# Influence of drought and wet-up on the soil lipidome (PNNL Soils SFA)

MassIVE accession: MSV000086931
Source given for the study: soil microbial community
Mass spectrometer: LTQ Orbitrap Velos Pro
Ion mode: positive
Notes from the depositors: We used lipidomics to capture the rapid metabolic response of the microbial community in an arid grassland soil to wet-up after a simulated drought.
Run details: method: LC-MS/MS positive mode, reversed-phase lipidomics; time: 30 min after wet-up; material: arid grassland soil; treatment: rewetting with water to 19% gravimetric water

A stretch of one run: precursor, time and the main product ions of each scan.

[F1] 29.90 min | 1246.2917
669.749 (999) 1228.355 (787) 651.722 (113) 669.132 (107) 615.673 (97) 1227.653 (97) 633.675 (57) 1210.310 (51) 1229.165 (24) 1154.291 (24)
1172.365 (20) 577.747 (17) 595.745 (17) 557.831 (13) 670.893 (13) 597.834 (12) 1188.193 (12) 1186.197 (11) 667.818 (11)

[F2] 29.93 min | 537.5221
311.264 (999) 267.322 (602) 519.480 (554) 520.247 (421) 249.206 (289) 469.447 (245) 123.129 (200) 211.145 (191) 169.166 (188) 281.259 (183)
504.257 (167) 468.534 (163) 137.077 (162) 155.197 (135) 271.212 (133) 521.153 (122) 481.420 (117) 253.258 (117) 151.072 (109) 225.150 (105)
283.261 (104) 297.356 (95)

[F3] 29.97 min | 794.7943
794.806 (999) 98.881 (33) 290.289 (32) 691.108 (28) 420.049 (27) 657.901 (27) 236.095 (25) 769.741 (25) 600.655 (25) 512.888 (25)
566.689 (25) 374.314 (23) 532.220 (23) 235.885 (22)

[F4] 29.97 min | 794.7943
776.757 (999) 777.667 (452) 735.532 (212) 776.102 (185) 540.504 (158) 507.567 (143) 526.583 (129) 535.549 (116) 778.479 (98) 767.863 (88)
566.611 (84) 734.595 (81) 604.671 (81) 523.581 (80) 521.633 (79) 762.692 (75) 426.471 (73) 538.633 (73) 549.495 (73) 430.287 (68)
769.038 (64) 766.793 (63)

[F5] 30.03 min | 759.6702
701.661 (999) 683.680 (450) 665.692 (286) 741.807 (27) 702.712 (13) 740.953 (10)

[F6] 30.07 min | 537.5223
267.260 (999) 311.334 (980) 519.655 (916) 211.180 (473) 520.579 (434) 155.202 (397) 469.367 (389) 123.053 (240) 137.156 (237) 125.135 (191)
504.063 (187) 249.299 (185) 183.227 (177) 283.317 (168) 298.352 (165) 521.206 (161) 141.149 (159) 271.179 (156) 309.329 (148) 468.420 (143)
281.298 (130) 413.341 (117)

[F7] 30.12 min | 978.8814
679.608 (999) 961.947 (146) 693.625 (98) 282.275 (91) 960.947 (78) 680.301 (28) 657.758 (23) 960.035 (18) 631.591 (17) 667.588 (15)
393.400 (14) 920.976 (13) 707.742 (13) 695.671 (13) 625.626 (13) 943.935 (11) 681.646 (11)

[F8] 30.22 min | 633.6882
437.445 (999) 633.696 (836) 423.423 (833) 409.393 (735) 615.602 (454) 451.476 (283) 326.350 (244) 225.171 (99) 327.357 (86) 211.118 (81)
183.077 (69) 281.262 (69) 155.083 (57) 253.155 (57) 323.221 (56) 169.082 (53) 239.179 (52) 267.309 (52) 295.239 (51) 309.143 (47)
197.101 (47) 139.096 (46)

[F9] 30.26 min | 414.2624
414.257 (999) 396.286 (759) 397.251 (434) 395.337 (329) 216.018 (131) 109.084 (45) 297.210 (34) 255.168 (31) 283.277 (27) 200.087 (22)
241.216 (22) 259.183 (21) 311.294 (20) 398.043 (19) 358.288 (17) 273.282 (16) 301.276 (16) 233.230 (15) 256.095 (15) 205.178 (14)
330.333 (14) 231.131 (13)

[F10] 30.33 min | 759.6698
701.625 (999) 683.670 (415) 665.689 (273) 702.401 (38) 664.992 (28) 741.841 (19) 741.137 (15)

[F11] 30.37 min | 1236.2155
663.614 (999) 1218.198 (831) 1236.222 (310) 665.669 (281) 627.667 (225) 645.589 (128) 553.582 (122) 1200.191 (96) 609.695 (95) 629.625 (78)
555.624 (68) 571.722 (58) 569.555 (39) 1218.902 (38) 551.599 (37) 647.720 (36) 611.640 (34) 664.697 (26) 591.734 (24) 567.670 (21)
1144.297 (19) 1216.928 (18)

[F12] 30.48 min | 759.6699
701.685 (999) 683.653 (408) 665.689 (281) 702.460 (33) 741.824 (18) 684.527 (11)

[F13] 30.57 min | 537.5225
519.451 (999) 267.253 (766) 311.352 (636) 520.149 (491) 211.125 (479) 469.344 (307) 249.279 (280) 137.102 (261) 155.129 (243) 141.145 (179)
127.165 (160) 504.103 (160) 281.163 (159) 509.372 (130) 271.292 (130) 468.426 (127) 253.262 (127) 193.188 (122) 528.144 (110) 285.139 (106)
501.528 (99) 99.050 (97)

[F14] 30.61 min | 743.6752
685.609 (999) 667.689 (659) 725.696 (155) 674.305 (79) 667.021 (72) 726.530 (47) 724.854 (46) 675.367 (33) 686.672 (18) 683.987 (15)
687.580 (15) 701.450 (15) 707.806 (13) 473.380 (11) 668.664 (11)

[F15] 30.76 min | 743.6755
685.617 (999) 667.679 (639) 725.637 (176) 674.417 (80) 667.069 (65) 726.631 (36) 675.404 (35) 724.644 (29) 686.480 (27) 707.700 (17)
668.430 (15) 687.497 (13) 734.572 (10)

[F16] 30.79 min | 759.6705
701.688 (999) 683.715 (408) 665.680 (343) 702.384 (31) 683.114 (24) 741.749 (24) 684.424 (12)

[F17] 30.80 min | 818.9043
818.904 (999) 562.628 (75) 800.895 (42) 563.631 (30) 534.597 (29) 801.898 (27) 506.566 (26) 590.660 (26) 535.600 (11) 591.663 (10)
507.569 (10) 802.898 (6) 566.623 (6) 548.613 (5)

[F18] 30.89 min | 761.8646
760.862 (999) 761.864 (635) 761.654 (10) 761.135 (6) 761.259 (6) 760.637 (6) 761.186 (6) 761.318 (6) 761.386 (6) 761.512 (6)
761.447 (6)

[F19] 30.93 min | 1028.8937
1010.984 (999) 992.976 (311) 974.999 (114) 542.477 (70) 500.496 (46) 475.479 (35) 528.568 (29) 1012.198 (29) 818.866 (23) 782.773 (19)
642.677 (13) 606.592 (11)

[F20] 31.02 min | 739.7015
681.724 (999) 663.755 (44) 608.789 (40) 721.665 (25) 682.491 (25)

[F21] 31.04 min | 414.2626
396.303 (999) 397.218 (528) 395.350 (375) 215.980 (208) 97.050 (55) 109.066 (50) 217.076 (36) 354.367 (32) 297.177 (31) 283.189 (31)
311.307 (31) 298.356 (30) 269.247 (30) 255.133 (27) 358.216 (25) 256.059 (22) 273.276 (20) 241.213 (20) 199.997 (19) 343.393 (19)
301.291 (17) 379.352 (16)

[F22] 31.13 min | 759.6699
384.325 (999) 401.352 (699) 665.592 (242) 102.127 (59) 367.295 (44) 97.101 (41) 355.301 (40) 113.033 (38) 269.043 (36) 332.232 (35)
413.276 (34) 113.902 (33)

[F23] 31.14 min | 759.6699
701.636 (999) 683.642 (390) 665.679 (286) 665.062 (22) 741.747 (19) 702.671 (11)

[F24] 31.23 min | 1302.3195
1285.273 (999) 1229.361 (382) 743.833 (173) 744.796 (159) 726.823 (154) 725.704 (146) 651.701 (142) 1267.345 (111) 652.683 (109) 708.738 (106)
615.718 (103) 1228.717 (81) 616.639 (73) 1211.350 (72) 707.805 (67) 669.772 (64) 670.703 (62) 1247.291 (59) 613.755 (44) 614.788 (33)
633.760 (33) 689.825 (32)

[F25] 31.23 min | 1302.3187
1284.362 (999) 1228.277 (368) 743.786 (319) 725.737 (243) 651.758 (184) 669.756 (150) 615.716 (148) 707.852 (135) 1283.697 (130) 1266.271 (84)
1285.219 (77) 1210.229 (71) 557.740 (53) 1246.371 (48) 689.912 (48) 671.850 (45) 597.724 (43) 575.644 (40) 856.874 (40) 613.753 (39)
857.759 (37) 633.687 (33)

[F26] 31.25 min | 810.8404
810.841 (999) 809.838 (8) 810.539 (7) 810.477 (6) 811.135 (6) 810.405 (6) 811.276 (6) 811.202 (5) 811.074 (5) 810.335 (5)

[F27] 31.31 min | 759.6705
701.603 (999) 683.632 (442) 665.623 (306) 702.420 (45) 741.789 (14)

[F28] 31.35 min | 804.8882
804.887 (999) 300.325 (370) 296.330 (87) 282.315 (37) 786.877 (35) 272.294 (20) 328.357 (17) 301.329 (17) 787.879 (9) 356.388 (6)

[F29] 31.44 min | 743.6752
685.599 (999) 667.605 (700) 743.680 (265) 725.566 (135) 674.332 (109) 686.410 (41) 675.295 (40) 726.490 (40) 724.646 (32) 668.308 (29)
707.713 (21) 473.310 (14) 687.473 (12) 461.340 (11)

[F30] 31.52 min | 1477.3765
1477.278 (999) 1476.276 (945) 1477.659 (11) 1476.850 (9)

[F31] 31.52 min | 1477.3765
1477.398 (999) 1459.236 (35) 1460.169 (14) 1417.186 (5)

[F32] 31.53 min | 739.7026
681.724 (999) 663.756 (43) 682.521 (43) 608.818 (38) 721.678 (24)

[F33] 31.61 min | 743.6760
685.671 (999) 667.673 (693) 725.643 (121) 674.340 (117) 726.487 (46) 684.494 (42) 686.458 (39) 675.417 (36) 724.882 (32) 687.541 (24)
707.494 (17) 473.407 (14) 668.791 (14) 489.516 (11)

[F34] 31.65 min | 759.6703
701.601 (999) 683.608 (412) 665.623 (310) 702.514 (21) 741.582 (20)

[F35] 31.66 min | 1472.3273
1222.913 (999) 1319.582 (999) 981.829 (987) 326.146 (932) 809.211 (897) 258.157 (895) 144.844 (889) 156.905 (854) 127.912 (851) 1234.942 (843)
1248.826 (831) 1035.721 (807) 424.340 (807) 280.156 (787) 719.283 (782) 900.677 (781) 184.190 (759) 235.295 (711)

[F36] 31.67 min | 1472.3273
1455.347 (999) 1456.286 (736) 1454.506 (410) 1429.847 (219) 1045.031 (173) 1404.343 (167) 1445.852 (141) 1438.524 (141) 1441.960 (140) 1413.670 (138)
1437.384 (115) 585.490 (113) 1194.550 (109) 1208.183 (105) 1312.402 (95) 1280.607 (90) 1412.206 (90) 1464.509 (88) 1235.876 (85) 1187.963 (85)
1428.326 (85) 1244.776 (81)

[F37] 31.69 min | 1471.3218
1453.996 (999) 1454.960 (619) 1436.355 (224) 1429.314 (149) 1043.835 (121) 764.578 (120) 1420.715 (114) 1412.419 (110) 1075.948 (110) 1187.306 (109)
1287.169 (106) 788.938 (94) 971.745 (89) 1397.101 (86) 1375.037 (82) 1307.519 (79) 605.315 (74) 790.807 (73) 1241.138 (72) 1402.807 (66)
1218.351 (64) 1239.458 (64)

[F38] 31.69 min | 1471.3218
1453.659 (999) 1452.869 (542) 1435.863 (357) 1426.859 (329) 1382.717 (285) 1403.780 (282) 1130.401 (270) 1116.852 (221) 1441.734 (210) 1428.665 (191)
1158.109 (191) 346.707 (190) 1043.041 (179) 1172.168 (179) 1343.877 (170) 1455.210 (162) 1454.308 (160) 1412.274 (157) 1287.546 (150) 1024.088 (144)
777.504 (136) 1282.698 (134)

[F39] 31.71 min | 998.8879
980.914 (999) 962.925 (273) 981.842 (85) 528.485 (81) 944.904 (68) 512.456 (54) 510.522 (44) 546.629 (43) 470.446 (43) 475.385 (21)
964.013 (21) 492.473 (19) 788.757 (18) 940.899 (11) 752.836 (11) 770.738 (11) 584.545 (10)

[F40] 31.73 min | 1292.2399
1274.273 (999) 737.726 (522) 719.695 (366) 701.690 (309) 1218.250 (307) 1256.315 (249) 645.711 (237) 1200.222 (198) 553.660 (193) 627.682 (180)
609.661 (176) 611.653 (149) 683.826 (142) 551.568 (125) 629.748 (125) 663.711 (99) 569.753 (90) 1236.292 (75) 555.543 (74) 607.712 (74)
721.856 (70) 1238.253 (68)

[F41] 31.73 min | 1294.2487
1276.291 (999) 1220.279 (287) 1294.231 (249) 1258.257 (230) 738.754 (174) 1202.202 (169) 739.738 (155) 720.738 (127) 737.906 (117) 703.745 (111)
702.736 (109) 553.642 (101) 721.818 (100) 610.639 (94) 647.750 (91) 629.731 (81) 685.697 (80) 719.676 (76) 554.664 (75) 609.600 (74)
701.797 (73) 1240.372 (68)

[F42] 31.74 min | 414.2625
414.260 (999) 396.273 (662) 397.260 (453) 395.317 (339) 215.962 (188) 301.214 (33) 255.219 (26) 201.159 (25) 109.086 (22) 256.132 (21)
283.272 (20) 200.121 (19) 241.174 (19) 269.243 (18) 217.077 (18) 297.341 (17) 311.211 (17) 219.210 (16) 378.291 (15) 235.215 (14)
298.340 (14) 355.193 (14)

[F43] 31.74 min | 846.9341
846.935 (999) 590.659 (93) 534.597 (51) 828.926 (47) 591.663 (40) 829.928 (29) 535.599 (20) 594.654 (9) 830.931 (7) 576.643 (6)
562.628 (6) 296.331 (5) 592.665 (5)

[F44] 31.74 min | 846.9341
829.230 (999) 590.874 (503) 534.777 (270) 830.250 (223)

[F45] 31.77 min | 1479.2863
1478.434 (999) 1479.200 (400)

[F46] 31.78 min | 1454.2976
1437.067 (999) 847.063 (737) 1438.337 (459) 848.154 (266) 1419.170 (206) 1423.258 (147) 1420.756 (107) 1219.979 (105) 1212.611 (105) 1396.257 (103)
1387.049 (94) 856.062 (91) 1189.793 (88) 1186.287 (88) 1319.651 (86) 1341.477 (81) 1001.910 (81) 1017.163 (81) 1203.676 (80) 608.744 (76)
1076.045 (75) 1056.916 (75)

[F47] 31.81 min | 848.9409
848.941 (999) 591.663 (82) 829.929 (48) 830.933 (45) 592.666 (41) 535.600 (41) 590.659 (24) 536.604 (17) 534.597 (17) 595.657 (8)
831.933 (8) 563.630 (5)

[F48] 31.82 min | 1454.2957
1436.180 (999) 847.061 (468) 1437.337 (215) 1422.396 (140) 1040.855 (116) 880.449 (109) 1443.555 (107) 1082.574 (98) 1418.349 (96) 1327.568 (93)
1042.006 (93) 1397.205 (91) 1341.004 (85) 1364.472 (84) 1407.482 (84) 1183.235 (82) 1410.996 (82) 1396.310 (78) 1391.623 (77) 1169.904 (77)
1317.135 (74) 1445.772 (74)

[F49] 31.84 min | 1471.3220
1454.285 (999) 1453.513 (877) 936.697 (767) 1309.237 (433) 736.482 (429) 1435.276 (393) 780.630 (386) 1428.722 (361) 1436.782 (349) 1071.653 (334)
1409.004 (258) 801.934 (241) 1176.637 (160) 591.821 (148) 1402.808 (138) 1198.342 (109) 1108.034 (103)

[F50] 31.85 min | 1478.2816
1478.281 (999) 1476.488 (13) 1476.318 (12) 1476.660 (12) 1476.144 (10) 1475.979 (10)

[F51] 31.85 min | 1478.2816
1477.482 (999) 1478.324 (539)

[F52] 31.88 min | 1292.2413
1274.292 (999) 737.715 (430) 719.702 (301) 701.721 (288) 1218.416 (261) 1256.407 (221) 645.761 (197) 1200.242 (183) 553.724 (180) 609.583 (173)
627.667 (162) 683.712 (130) 663.702 (121) 629.578 (115) 611.717 (98) 665.672 (91) 569.595 (88) 551.574 (84) 703.821 (74) 1238.318 (68)
721.921 (64) 685.776 (55)

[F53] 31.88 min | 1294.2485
1276.267 (999) 1220.306 (300) 738.731 (254) 1258.276 (232) 1202.156 (228) 720.819 (142) 702.727 (139) 737.682 (130) 739.663 (124) 721.706 (115)
703.741 (114) 554.611 (105) 646.655 (92) 647.689 (91) 628.669 (89) 611.736 (89) 553.622 (88) 701.864 (87) 610.739 (81) 645.780 (81)
1240.315 (76) 719.870 (75)

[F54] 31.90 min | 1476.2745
1476.274 (999) 1475.480 (7) 1475.606 (6) 1475.138 (5)

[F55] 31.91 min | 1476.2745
1476.559 (999)

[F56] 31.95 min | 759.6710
701.600 (999) 683.643 (419) 665.671 (295) 702.474 (22) 741.256 (14) 664.799 (12)

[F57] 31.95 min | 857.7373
165.091 (999) 441.372 (576) 179.106 (439) 175.075 (276) 443.387 (179) 177.091 (140) 591.440 (130) 151.075 (122) 189.091 (99) 205.122 (74)
219.137 (73) 191.106 (72) 217.122 (46) 203.106 (45) 325.143 (44) 415.356 (40) 97.101 (33) 245.152 (32) 111.116 (28) 231.137 (24)
367.189 (23) 429.372 (23)

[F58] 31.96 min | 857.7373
441.365 (999) 591.449 (772) 443.366 (198) 839.781 (117) 593.454 (110) 590.801 (56) 415.320 (34) 429.369 (31) 417.346 (28) 188.993 (26)
179.075 (24) 579.523 (24) 577.431 (23) 633.600 (19) 245.139 (18) 427.350 (14) 439.322 (13) 219.025 (13) 385.365 (13) 259.129 (12)
605.446 (12) 327.159 (11)

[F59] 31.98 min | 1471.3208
1436.899 (999) 1453.276 (661) 1454.892 (632) 1396.781 (468) 1075.874 (293) 1247.805 (277) 643.550 (274) 1189.178 (274) 946.090 (271) 707.092 (264)
1441.372 (251) 1382.380 (220) 1455.580 (209) 1116.875 (206) 679.414 (194) 1316.975 (190) 793.381 (185) 1062.024 (184) 1403.695 (182) 1344.370 (176)
964.936 (165) 1454.110 (160)

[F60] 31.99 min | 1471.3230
1453.039 (999) 1453.781 (936) 1413.174 (602) 1436.422 (555) 1042.824 (334) 1393.225 (253) 1411.157 (238) 499.489 (229) 915.641 (194) 1369.814 (190)
1348.204 (187) 894.786 (185) 1463.023 (178) 654.933 (177) 1325.293 (177) 1371.863 (174) 1041.855 (164) 1028.103 (161) 1174.511 (161) 815.486 (160)
397.291 (151) 1039.043 (147)

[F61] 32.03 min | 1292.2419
1274.231 (999) 737.682 (459) 1218.202 (310) 719.680 (283) 701.740 (280) 645.660 (210) 1256.310 (192) 1200.242 (179) 553.631 (171) 627.629 (145)
611.676 (131) 609.639 (130) 683.722 (122) 569.661 (96) 629.716 (83) 551.613 (81) 665.774 (79) 643.868 (77) 721.718 (76) 685.695 (69)
555.581 (68) 1236.312 (66)

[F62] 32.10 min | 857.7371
165.091 (999) 441.372 (507) 179.106 (441) 175.075 (288) 443.387 (146) 177.091 (145) 151.075 (131) 591.439 (105) 189.091 (85) 219.137 (78)
205.122 (71) 191.106 (67) 839.855 (57) 217.122 (50) 203.106 (42) 325.142 (37) 415.356 (30) 245.153 (29) 97.101 (28) 111.116 (24)
339.157 (21) 231.137 (20)

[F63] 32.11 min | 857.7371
441.406 (999) 591.441 (781) 443.418 (195) 839.885 (152) 593.477 (101) 429.362 (41) 415.428 (30) 189.029 (24) 417.351 (24) 592.106 (21)
579.364 (20) 179.048 (19) 442.720 (16) 577.570 (16) 633.508 (16) 439.383 (15) 259.156 (14) 427.351 (13) 245.095 (13) 705.737 (13)
385.354 (11) 401.422 (11)
